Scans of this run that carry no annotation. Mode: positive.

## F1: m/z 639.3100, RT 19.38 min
147.117 [0.02], 163.111 [0.01], 219.174 [0.41], 239.046 [0.01], 259.169 [0.02],
260.173 [0.02], 337.023 [0.06], 338.027 [0.05], 339.029 [0.03], 365.194 [0.01],
393.085 [0.07], 394.089 [0.11], 395.091 [0.08], 421.258 [0.02], 469.115 [0.02],
470.121 [0.05], 471.123 [0.06], 525.179 [0.06], 526.183 [0.32], 527.186 [0.46],
527.300 [0.08], 581.242 [0.04], 582.246 [0.44], 583.249 [1.00], 583.362 [0.12],
639.311 [0.08]

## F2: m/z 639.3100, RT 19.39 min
526.262 [0.03], 527.302 [0.05], 581.488 [0.16], 582.352 [1.00], 583.251 [0.73],
584.009 [0.02]

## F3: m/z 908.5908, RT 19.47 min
272.173 [0.23], 283.046 [0.07], 307.256 [0.08], 421.196 [0.07], 517.423 [0.07],
534.147 [0.07], 552.265 [0.08], 570.232 [0.10], 647.621 [0.08], 648.594 [0.18],
663.613 [0.07], 673.505 [0.16], 723.677 [0.13], 749.582 [0.08], 785.666 [0.08],
808.468 [0.14], 812.481 [0.08], 828.868 [0.07], 831.600 [0.08], 836.579 [0.08],
852.559 [0.12], 859.542 [0.07], 873.484 [0.51], 874.945 [0.11], 880.485 [0.07],
888.492 [0.11], 890.586 [1.00], 891.710 [0.43]

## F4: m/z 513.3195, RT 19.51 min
135.025 [0.12], 173.065 [0.09], 191.075 [0.23], 201.089 [0.11], 209.091 [1.00],
221.138 [0.10], 241.138 [0.08], 255.138 [0.17], 263.240 [0.06], 265.165 [0.39],
288.266 [0.06], 313.216 [0.49], 341.152 [0.45], 369.237 [0.05], 399.076 [0.04],
401.212 [0.25], 415.243 [0.14], 421.236 [0.12], 439.361 [0.05], 443.367 [0.04],
457.243 [0.25], 467.349 [0.09], 469.293 [0.15], 477.398 [0.07], 494.443 [0.13],
495.397 [0.62], 496.402 [0.34], 504.151 [0.09]

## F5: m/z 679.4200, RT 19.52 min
184.087 [0.11], 185.066 [0.04], 401.213 [0.11], 538.453 [0.04], 619.410 [0.06],
623.470 [0.08], 633.449 [0.04], 643.422 [0.05], 644.498 [0.04], 648.673 [0.04],
649.498 [0.09], 660.852 [0.10], 661.511 [0.32], 662.444 [1.00], 667.902 [0.07]

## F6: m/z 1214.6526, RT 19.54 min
251.233 [0.02], 325.130 [0.01], 327.234 [0.05], 419.187 [0.22], 493.374 [0.04],
535.350 [0.29], 569.327 [0.07], 609.413 [0.09], 611.345 [0.04], 703.377 [0.30],
741.487 [0.02], 777.479 [0.09], 779.566 [0.03], 817.612 [0.01], 819.503 [0.85],
820.437 [0.03], 853.456 [0.15], 893.644 [0.06], 987.559 [0.92], 988.274 [0.01],
1021.822 [0.01], 1025.602 [0.04], 1061.644 [0.05], 1063.585 [0.19], 1103.608 [1.00],
1119.572 [0.01], 1179.861 [0.01], 1196.848 [0.01]

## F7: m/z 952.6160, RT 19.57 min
397.191 [0.08], 519.294 [0.07], 549.491 [0.06], 575.568 [0.07], 653.091 [0.07],
681.893 [0.13], 692.851 [0.06], 760.564 [0.07], 788.927 [0.06], 803.535 [0.06],
827.662 [0.07], 849.710 [0.10], 850.576 [0.06], 867.686 [0.22], 868.520 [0.07],
873.699 [0.10], 877.457 [0.06], 878.921 [0.06], 879.847 [0.07], 882.689 [0.06],
892.981 [0.07], 896.514 [0.28], 899.584 [0.08], 903.652 [0.07], 906.757 [0.15],
917.605 [0.24], 934.742 [0.50], 935.646 [1.00]

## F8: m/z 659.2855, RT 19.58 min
177.134 [0.07], 221.197 [0.05], 289.231 [0.06], 291.159 [0.07], 295.284 [0.05],
335.287 [0.06], 359.366 [0.06], 363.405 [0.06], 391.177 [0.09], 403.246 [0.10],
459.378 [0.07], 471.321 [0.12], 529.372 [0.42], 530.430 [0.13], 547.010 [0.14],
585.498 [0.06], 597.487 [0.07], 599.483 [0.05], 602.403 [0.05], 603.417 [0.08],
613.485 [0.07], 615.509 [0.05], 623.387 [0.23], 624.393 [0.36], 629.377 [0.23],
640.562 [0.29], 641.485 [1.00], 642.424 [0.51]

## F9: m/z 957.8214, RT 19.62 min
309.309 [0.25], 310.308 [0.11], 316.268 [0.96], 437.181 [0.03], 609.539 [0.03],
623.379 [0.03], 626.297 [0.03], 661.581 [0.05], 679.532 [0.03], 680.566 [0.03],
697.528 [1.00], 698.592 [0.22], 715.577 [0.11], 761.335 [0.06], 795.780 [0.03],
801.580 [0.03], 866.553 [0.03], 894.564 [0.03], 903.617 [0.03], 904.496 [0.03],
911.502 [0.03], 912.547 [0.03], 921.653 [0.09], 925.366 [0.03], 927.667 [0.05],
929.579 [0.03], 939.651 [0.57], 940.654 [0.71]

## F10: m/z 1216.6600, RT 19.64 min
419.264 [0.07], 420.454 [0.10], 535.322 [0.07], 536.140 [0.14], 537.460 [0.09],
611.102 [0.11], 613.295 [0.07], 703.587 [0.07], 704.520 [0.24], 705.483 [0.22],
777.422 [0.09], 820.607 [0.55], 821.527 [0.53], 854.630 [0.15], 855.607 [0.07],
879.486 [0.06], 988.586 [0.33], 989.695 [0.46], 1023.526 [0.09], 1104.734 [0.24],
1105.757 [1.00], 1116.596 [0.08], 1129.730 [0.06], 1143.557 [0.09], 1146.836 [0.10],
1181.883 [0.06], 1198.828 [0.16], 1199.545 [0.10]

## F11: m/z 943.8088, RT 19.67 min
228.196 [0.05], 270.151 [0.04], 316.365 [1.00], 424.486 [0.04], 487.982 [0.05],
573.389 [0.04], 609.318 [0.05], 619.531 [0.05], 628.109 [0.05], 681.653 [0.04],
683.569 [0.35], 684.619 [0.12], 695.607 [0.08], 701.640 [0.04], 745.463 [0.05],
818.705 [0.03], 840.735 [0.04], 842.588 [0.04], 845.994 [0.06], 852.814 [0.05],
858.656 [0.05], 883.457 [0.13], 900.004 [0.06], 907.575 [0.06], 908.516 [0.10],
909.747 [0.04], 925.580 [0.36], 926.675 [0.22]

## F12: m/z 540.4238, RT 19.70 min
139.028 [0.01], 149.100 [0.01], 167.085 [0.01], 195.092 [0.17], 281.155 [0.37],
310.176 [0.03], 327.191 [0.19], 340.214 [0.03], 342.200 [0.02], 354.220 [0.01],
358.228 [1.00], 492.417 [0.01], 496.432 [0.01], 522.423 [0.06], 523.442 [0.16]

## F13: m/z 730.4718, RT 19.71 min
183.055 [0.05], 201.079 [0.07], 255.132 [0.39], 313.210 [0.61], 313.812 [0.03],
392.299 [0.01], 401.228 [0.13], 455.266 [0.59], 455.874 [0.02], 513.379 [1.00],
529.300 [0.04], 583.341 [0.04], 641.383 [0.09], 659.394 [0.10], 712.739 [0.03],
713.499 [0.18]

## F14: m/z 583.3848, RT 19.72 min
109.855 [0.01], 163.111 [0.05], 169.911 [0.01], 218.108 [0.01], 219.174 [1.00],
337.023 [0.02], 338.027 [0.04], 339.027 [0.03], 380.822 [0.01], 393.081 [0.01],
394.088 [0.04], 395.091 [0.05], 470.124 [0.02], 471.123 [0.04], 526.183 [0.04],
527.186 [0.19], 527.298 [0.06]

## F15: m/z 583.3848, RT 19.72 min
203.115 [0.01], 219.165 [1.00], 328.249 [0.01], 454.132 [0.02], 510.289 [0.02],
523.450 [0.04], 526.225 [0.07], 527.253 [0.41], 528.257 [0.01], 565.551 [0.05],
566.470 [0.10]

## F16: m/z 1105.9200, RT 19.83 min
599.320 [0.05], 618.299 [0.04], 679.108 [0.03], 748.704 [0.08], 757.480 [0.04],
766.588 [0.07], 771.613 [0.04], 775.595 [0.03], 779.827 [0.06], 818.486 [0.05],
848.607 [0.04], 891.605 [0.03], 919.547 [0.03], 929.514 [0.04], 940.542 [0.04],
959.526 [0.04], 963.521 [0.10], 984.664 [0.10], 1003.148 [0.07], 1005.613 [0.03],
1034.772 [0.05], 1035.531 [0.04], 1043.891 [0.03], 1052.782 [0.04], 1070.639 [0.08],
1087.766 [0.15], 1088.487 [1.00], 1089.486 [0.36]

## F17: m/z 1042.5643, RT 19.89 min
289.149 [0.17], 327.193 [0.02], 475.219 [0.02], 493.290 [0.53], 573.306 [0.12],
609.469 [0.02], 737.475 [0.05], 759.534 [0.02], 777.451 [1.00], 778.122 [0.03],
778.800 [0.01], 817.533 [0.01], 857.523 [0.32], 909.584 [0.06], 927.512 [0.06],
989.734 [0.01], 1024.842 [0.05], 1025.695 [0.08]

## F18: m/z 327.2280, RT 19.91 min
89.053 [0.05], 133.098 [0.20], 135.001 [0.08], 175.157 [0.05], 177.052 [0.13],
211.197 [0.09], 214.966 [0.07], 221.030 [0.07], 239.157 [0.07], 243.103 [0.06],
245.222 [0.11], 250.957 [0.37], 253.062 [0.06], 256.971 [0.06], 261.300 [0.05],
267.279 [0.07], 269.287 [0.07], 270.163 [0.07], 271.115 [0.57], 281.245 [0.19],
283.293 [0.12], 284.198 [0.07], 285.158 [0.13], 291.202 [0.07], 295.309 [0.07],
299.225 [0.22], 309.205 [1.00], 310.161 [0.10]

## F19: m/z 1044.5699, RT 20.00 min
289.160 [0.15], 290.141 [0.11], 291.241 [0.03], 493.257 [0.28], 494.239 [0.31],
495.351 [0.25], 573.471 [0.09], 574.354 [0.12], 575.330 [0.08], 704.443 [0.02],
739.477 [0.06], 761.455 [0.02], 777.447 [0.08], 778.453 [0.60], 779.449 [1.00],
780.678 [0.04], 817.466 [0.02], 857.696 [0.02], 858.644 [0.15], 859.540 [0.27],
910.570 [0.05], 911.536 [0.09], 928.645 [0.03], 929.553 [0.13], 998.726 [0.02],
1009.649 [0.08], 1026.686 [0.09], 1027.652 [0.16]

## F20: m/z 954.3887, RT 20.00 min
119.120 [0.02], 149.023 [1.00], 159.078 [0.03], 167.033 [0.04], 192.816 [0.03],
199.075 [0.26], 217.086 [0.33], 235.096 [0.32], 276.077 [0.04], 297.042 [0.05],
354.335 [0.03], 371.161 [0.03], 373.225 [0.03], 383.112 [0.29], 398.150 [0.03],
401.123 [0.45], 469.184 [0.07], 488.204 [0.03], 582.807 [0.03], 819.372 [0.04],
857.464 [0.04], 888.010 [0.03]

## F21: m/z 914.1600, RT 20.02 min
339.989 [0.10], 341.055 [0.02], 341.984 [0.08], 510.200 [0.01], 512.226 [0.02],
522.130 [0.01], 538.146 [0.75], 539.148 [0.24], 540.152 [1.00], 540.846 [0.02],
556.143 [0.10], 557.342 [0.06], 558.158 [0.13], 653.729 [0.02], 654.545 [0.02],
816.730 [0.01], 897.006 [0.29], 897.758 [0.02]

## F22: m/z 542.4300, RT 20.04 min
139.028 [0.04], 149.100 [0.06], 150.081 [0.04], 151.096 [0.04], 152.109 [0.02],
167.097 [0.04], 168.098 [0.03], 195.106 [0.61], 196.116 [0.40], 197.095 [0.05],
254.163 [0.02], 281.164 [0.90], 282.161 [1.00], 283.165 [0.20], 311.182 [0.02],
341.228 [0.02], 358.224 [0.36], 359.228 [0.56], 360.226 [0.15], 367.227 [0.03],
493.468 [0.08], 494.463 [0.03], 497.447 [0.05], 498.449 [0.02], 523.479 [0.08],
524.474 [0.06], 525.415 [0.05], 542.436 [0.51]

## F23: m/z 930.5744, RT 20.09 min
201.059 [0.05], 255.112 [0.43], 313.212 [0.56], 401.206 [0.16], 455.270 [0.69],
513.348 [0.93], 514.068 [0.04], 529.344 [0.03], 583.340 [0.03], 601.339 [0.09],
641.504 [0.02], 655.389 [0.77], 713.477 [1.00], 729.444 [0.04], 783.447 [0.08],
841.530 [0.14], 859.565 [0.01], 912.696 [0.02], 913.594 [0.08]

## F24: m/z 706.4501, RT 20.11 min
184.013 [1.00], 184.988 [0.04], 349.313 [0.03], 357.354 [0.02], 371.152 [0.03],
372.193 [0.03], 373.175 [0.02], 465.183 [0.03], 495.374 [0.02], 496.317 [0.02],
521.330 [0.17], 559.302 [0.12], 565.423 [0.08], 576.329 [0.03], 577.304 [0.61],
580.357 [0.03], 608.588 [0.02], 615.403 [0.05], 632.605 [0.03], 633.442 [0.08],
646.075 [0.03], 662.478 [0.02], 663.467 [0.02], 670.181 [0.07], 671.255 [0.12],
688.405 [0.32], 689.507 [0.25], 697.776 [0.04]

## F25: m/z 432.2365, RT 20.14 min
164.981 [0.04], 270.247 [0.12], 273.172 [0.06], 288.252 [0.05], 289.077 [1.00],
306.144 [0.04], 316.265 [0.05], 318.209 [0.15], 321.001 [0.12], 322.887 [0.08],
326.821 [0.14], 331.211 [0.12], 333.288 [0.05], 344.076 [0.05], 349.220 [0.29],
350.193 [0.07], 361.214 [0.15], 362.243 [0.05], 372.353 [0.04], 375.202 [0.06],
376.237 [0.10], 387.339 [0.06], 397.256 [0.05], 403.294 [0.12], 404.358 [0.05],
413.346 [0.12], 414.265 [0.42], 415.226 [0.78]

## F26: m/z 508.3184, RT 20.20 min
104.072 [0.04], 184.112 [0.02], 225.079 [0.03], 233.147 [0.02], 254.036 [0.02],
259.193 [0.02], 260.160 [0.02], 288.313 [0.03], 367.274 [1.00], 368.282 [0.02],
372.187 [0.02], 421.341 [0.05], 434.286 [0.02], 436.340 [0.07], 447.371 [0.03],
448.401 [0.02], 451.244 [0.07], 452.243 [0.32], 462.304 [0.02], 464.325 [0.02],
472.310 [0.02], 473.329 [0.04], 478.350 [0.03], 489.381 [0.04], 490.358 [0.17],
491.280 [0.27], 491.904 [0.02], 499.438 [0.03]

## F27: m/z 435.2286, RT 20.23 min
193.148 [0.02], 305.085 [0.05], 323.112 [0.18], 343.139 [0.01], 353.159 [0.01],
361.166 [0.25], 379.170 [1.00], 389.247 [0.01], 399.249 [0.01], 417.250 [0.13]

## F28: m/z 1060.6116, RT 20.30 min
251.201 [0.06], 265.181 [0.07], 325.202 [0.03], 327.219 [0.03], 365.387 [0.02],
493.286 [0.06], 505.385 [0.02], 535.358 [0.23], 549.403 [0.16], 609.365 [0.02],
611.365 [0.03], 741.517 [0.05], 777.667 [0.06], 793.572 [0.03], 819.472 [1.00],
820.557 [0.02], 821.456 [0.02], 833.561 [0.84], 834.341 [0.02], 875.517 [0.03],
876.784 [0.02], 883.846 [0.01], 962.483 [0.03], 1001.488 [0.02], 1025.702 [0.06],
1030.811 [0.01], 1042.781 [0.09], 1043.610 [0.17]

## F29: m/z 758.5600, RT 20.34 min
184.048 [0.12], 283.245 [0.54], 284.270 [0.02], 309.219 [0.01], 327.268 [0.01],
415.296 [0.04], 459.256 [0.02], 503.280 [0.01], 653.515 [0.01], 697.546 [0.02],
723.552 [0.01], 740.599 [0.05], 741.574 [1.00], 742.537 [0.02]

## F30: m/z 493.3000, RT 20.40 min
135.025 [0.04], 183.998 [0.08], 209.072 [0.04], 248.236 [0.01], 249.171 [0.02],
266.173 [0.05], 324.157 [0.06], 325.146 [0.06], 327.148 [0.01], 357.124 [0.04],
363.170 [0.02], 380.162 [0.03], 381.165 [0.04], 418.266 [0.02], 419.189 [0.05],
420.279 [0.02], 423.235 [0.02], 435.245 [0.02], 436.244 [0.29], 437.241 [1.00],
447.308 [0.02], 449.383 [0.02], 455.274 [0.03], 457.336 [0.03], 474.314 [0.01],
475.312 [0.24], 476.296 [0.25], 477.010 [0.04]

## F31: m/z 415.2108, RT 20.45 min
91.021 [0.03], 116.993 [0.01], 119.050 [1.00], 126.970 [0.07], 132.988 [0.05],
144.970 [0.01], 151.005 [0.02], 247.127 [0.03], 251.066 [0.01], 259.058 [0.02],
270.231 [0.02], 277.069 [0.08], 279.093 [0.04], 295.075 [0.25], 326.983 [0.02],
359.180 [0.02], 369.265 [0.02], 379.277 [0.02], 396.340 [0.01], 397.290 [0.13],
398.226 [0.01]

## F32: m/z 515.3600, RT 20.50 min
315.136 [0.05], 316.164 [0.02], 385.194 [0.02], 386.196 [0.05], 399.246 [0.01],
441.296 [0.44], 442.259 [1.00], 443.184 [0.03], 444.350 [0.06], 445.398 [0.03],
459.258 [0.10], 469.379 [0.01], 479.332 [0.03], 496.513 [0.02], 497.351 [0.11],
498.290 [0.12]

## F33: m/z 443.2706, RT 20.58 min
155.071 [0.03], 221.072 [0.04], 270.314 [0.03], 288.289 [0.14], 289.353 [0.04],
313.187 [0.02], 316.278 [0.02], 317.198 [0.03], 330.212 [0.02], 331.180 [0.04],
341.276 [0.02], 345.023 [0.02], 359.311 [0.03], 368.265 [0.03], 369.250 [0.05],
373.223 [0.04], 383.314 [0.02], 385.269 [0.02], 386.246 [0.06], 387.236 [1.00],
388.218 [0.10], 397.278 [0.03], 401.284 [0.02], 407.430 [0.04], 415.263 [0.05],
424.367 [0.07], 425.313 [0.38], 426.301 [0.09]

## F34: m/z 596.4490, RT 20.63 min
140.992 [0.04], 237.049 [0.03], 256.239 [0.01], 281.089 [0.22], 286.230 [0.02],
293.130 [0.02], 304.233 [0.03], 337.149 [1.00], 338.137 [0.03], 414.235 [0.11],
455.408 [0.01], 510.433 [0.01], 578.357 [0.06], 579.339 [0.03]

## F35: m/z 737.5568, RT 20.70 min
184.031 [0.12], 263.294 [0.48], 350.226 [0.09], 453.345 [0.06], 471.241 [0.09],
529.691 [0.06], 552.568 [0.14], 565.777 [0.12], 613.494 [0.06], 639.529 [0.25],
640.366 [0.07], 646.162 [0.11], 650.358 [0.08], 659.595 [0.12], 663.379 [0.06],
664.424 [0.09], 667.366 [0.13], 677.553 [0.08], 681.456 [0.15], 691.481 [0.07],
701.574 [0.13], 702.659 [0.12], 707.485 [0.09], 719.513 [1.00], 720.546 [0.74],
726.267 [0.11], 728.824 [0.09], 729.709 [0.08]

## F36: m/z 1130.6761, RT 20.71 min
101.059 [0.07], 111.044 [0.29], 129.054 [0.38], 142.137 [0.03], 147.065 [0.09],
149.023 [0.16], 183.101 [0.76], 193.048 [0.03], 199.075 [0.05], 201.112 [1.00],
217.086 [0.04], 235.096 [0.04], 255.158 [0.63], 313.237 [0.32], 338.882 [0.02],
362.892 [0.02], 388.706 [0.03], 389.679 [0.03], 389.720 [0.02], 401.121 [0.07],
401.216 [0.16], 656.844 [0.03], 660.013 [0.02], 663.121 [0.02], 730.613 [0.03],
939.753 [0.03], 941.898 [0.02], 951.975 [0.03]

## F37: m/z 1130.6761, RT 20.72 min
255.058 [0.20], 313.170 [0.34], 383.190 [0.07], 401.250 [0.49], 427.351 [0.05],
455.258 [0.49], 469.324 [0.08], 513.334 [0.70], 529.294 [0.10], 601.433 [0.39],
655.443 [0.48], 661.269 [0.05], 662.392 [0.06], 713.485 [0.99], 729.518 [0.25],
801.486 [0.48], 810.380 [0.05], 841.677 [0.10], 855.523 [0.53], 896.462 [0.07],
913.599 [1.00], 929.600 [0.17], 1041.624 [0.49], 1044.466 [0.36], 1045.428 [0.08],
1087.610 [0.05], 1095.688 [0.07], 1112.723 [0.05]

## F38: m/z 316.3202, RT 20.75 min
106.067 [0.14], 133.998 [0.01], 244.283 [0.01], 260.109 [0.01], 269.222 [0.01],
270.224 [0.42], 271.089 [0.01], 281.156 [0.01], 298.228 [0.08], 299.226 [0.01],
316.318 [1.00]

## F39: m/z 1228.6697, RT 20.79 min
285.224 [0.02], 325.218 [0.03], 327.134 [0.02], 419.198 [0.14], 547.417 [0.02],
549.417 [0.33], 569.331 [0.06], 609.368 [0.08], 703.479 [0.33], 704.373 [0.02],
741.468 [0.02], 793.544 [0.03], 833.488 [0.86], 834.738 [0.02], 842.081 [0.02],
853.456 [0.11], 881.640 [0.03], 987.513 [0.93], 1025.566 [0.02], 1035.780 [0.02],
1074.651 [0.02], 1077.521 [0.10], 1117.644 [1.00], 1166.800 [0.02], 1193.450 [0.02],
1210.563 [0.07], 1211.935 [0.15], 1212.610 [0.03]

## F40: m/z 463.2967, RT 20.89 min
333.174 [0.03], 351.167 [0.05], 389.244 [0.64], 403.240 [0.01], 407.249 [1.00],
417.314 [0.02], 427.324 [0.02], 435.321 [0.01], 445.295 [0.54], 446.302 [0.02]

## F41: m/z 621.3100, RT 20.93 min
415.113 [0.02], 565.269 [1.00], 566.251 [0.21], 603.432 [0.05], 604.426 [0.02]

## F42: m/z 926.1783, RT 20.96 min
339.969 [0.10], 524.209 [0.03], 534.172 [0.02], 552.140 [1.00], 570.146 [0.14],
665.597 [0.02], 666.599 [0.01], 909.124 [0.12]

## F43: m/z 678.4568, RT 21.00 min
177.021 [1.00], 184.015 [0.23], 184.936 [0.02], 221.125 [0.02], 233.128 [0.01],
247.219 [0.01], 257.162 [0.03], 291.219 [0.05], 309.238 [0.02], 335.284 [0.04],
353.294 [0.01], 535.421 [0.01], 537.486 [0.01], 617.454 [0.01], 618.466 [0.04],
622.481 [0.01], 643.481 [0.01], 648.194 [0.02], 660.785 [0.10], 661.473 [0.50]

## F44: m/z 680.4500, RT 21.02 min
177.058 [0.09], 178.026 [0.06], 179.051 [0.01], 184.005 [1.00], 185.066 [0.02],
310.290 [0.01], 424.201 [0.01], 495.426 [0.02], 496.466 [0.01], 539.592 [0.01],
624.406 [0.03], 627.399 [0.02], 644.559 [0.02], 645.472 [0.02], 661.836 [0.02],
662.501 [0.12], 663.469 [0.14]

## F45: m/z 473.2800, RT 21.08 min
151.080 [0.02], 163.117 [0.03], 298.306 [0.01], 311.149 [0.29], 323.135 [0.05],
361.173 [0.01], 365.194 [0.02], 373.207 [0.01], 389.248 [1.00], 391.219 [0.01],
399.220 [0.07], 403.213 [0.02], 417.223 [0.24], 437.275 [0.01], 455.258 [0.22],
455.973 [0.01]

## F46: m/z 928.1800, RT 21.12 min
339.919 [0.09], 341.037 [0.01], 342.065 [0.03], 524.218 [0.02], 526.216 [0.02],
536.229 [0.01], 552.140 [0.71], 553.167 [0.21], 554.127 [1.00], 555.115 [0.01],
570.168 [0.09], 571.150 [0.04], 572.176 [0.10], 666.587 [0.03], 667.582 [0.08],
668.551 [0.03], 694.416 [0.01], 810.607 [0.01], 909.456 [0.02], 911.010 [0.24]

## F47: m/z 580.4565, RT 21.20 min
184.031 [0.02], 265.112 [0.06], 270.230 [0.01], 304.265 [0.02], 321.193 [1.00],
398.235 [0.02], 439.350 [0.06], 525.204 [0.04], 562.433 [0.07], 563.417 [0.01],
571.556 [0.23], 572.451 [0.01], 580.462 [0.11]

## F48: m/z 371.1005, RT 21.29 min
91.058 [0.14], 139.078 [0.10], 164.846 [0.12], 201.834 [0.11], 223.784 [0.10],
285.009 [1.00], 314.029 [0.10], 315.159 [0.32], 355.070 [0.34]

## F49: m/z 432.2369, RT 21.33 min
171.102 [0.12], 172.061 [0.11], 271.300 [0.06], 279.107 [0.14], 280.142 [0.05],
288.221 [0.05], 289.245 [0.06], 305.090 [0.05], 306.150 [0.05], 312.235 [0.06],
316.236 [0.07], 319.136 [0.05], 320.891 [0.11], 322.893 [0.12], 331.271 [0.08],
343.959 [0.11], 361.206 [0.14], 362.259 [0.05], 375.207 [0.18], 376.197 [0.30],
386.399 [0.06], 396.350 [0.07], 403.308 [0.24], 404.377 [0.12], 413.296 [0.15],
414.268 [0.53], 415.217 [1.00], 423.095 [0.06]

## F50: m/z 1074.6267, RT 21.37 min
265.163 [0.06], 400.981 [0.05], 481.175 [0.04], 549.280 [0.24], 550.178 [0.04],
753.753 [0.05], 779.520 [0.05], 783.308 [0.05], 809.537 [0.04], 833.453 [1.00],
854.423 [0.04], 878.432 [0.04], 887.552 [0.04], 888.540 [0.04], 955.573 [0.04],
973.612 [0.05], 975.599 [0.04], 989.646 [0.05], 994.680 [0.04], 1001.469 [0.04],
1011.660 [0.06], 1014.785 [0.04], 1026.805 [0.04], 1028.778 [0.07], 1039.112 [0.04],
1039.753 [0.13], 1056.546 [0.22], 1057.586 [0.21]

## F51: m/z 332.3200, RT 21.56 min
118.119 [0.03], 122.055 [1.00], 123.082 [0.01], 229.218 [0.01], 231.189 [0.01],
240.247 [0.12], 248.232 [0.01], 261.141 [0.21], 262.182 [0.05], 270.248 [0.09],
271.275 [0.02], 272.228 [0.02], 273.306 [0.01], 275.231 [0.05], 276.222 [0.05],
284.312 [0.72], 286.262 [0.03], 288.336 [0.03], 289.114 [0.02], 290.234 [0.03],
295.332 [0.02], 296.278 [0.05], 297.258 [0.04], 303.239 [0.03], 304.192 [0.03],
313.307 [0.07], 314.287 [0.67], 315.320 [0.30]

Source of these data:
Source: Homo sapiens
Instrument: LTQ Orbitrap Velos
Preparation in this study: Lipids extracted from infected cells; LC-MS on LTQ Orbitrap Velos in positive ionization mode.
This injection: strain: 2B4; material: cells; dose: MOI 5; method: lipidomics, positive ionization, LTQ Orbitrap Velos; time: 48 h post-infection; treatment: icSARS-CoV delta ORF6 mutant infection
Project: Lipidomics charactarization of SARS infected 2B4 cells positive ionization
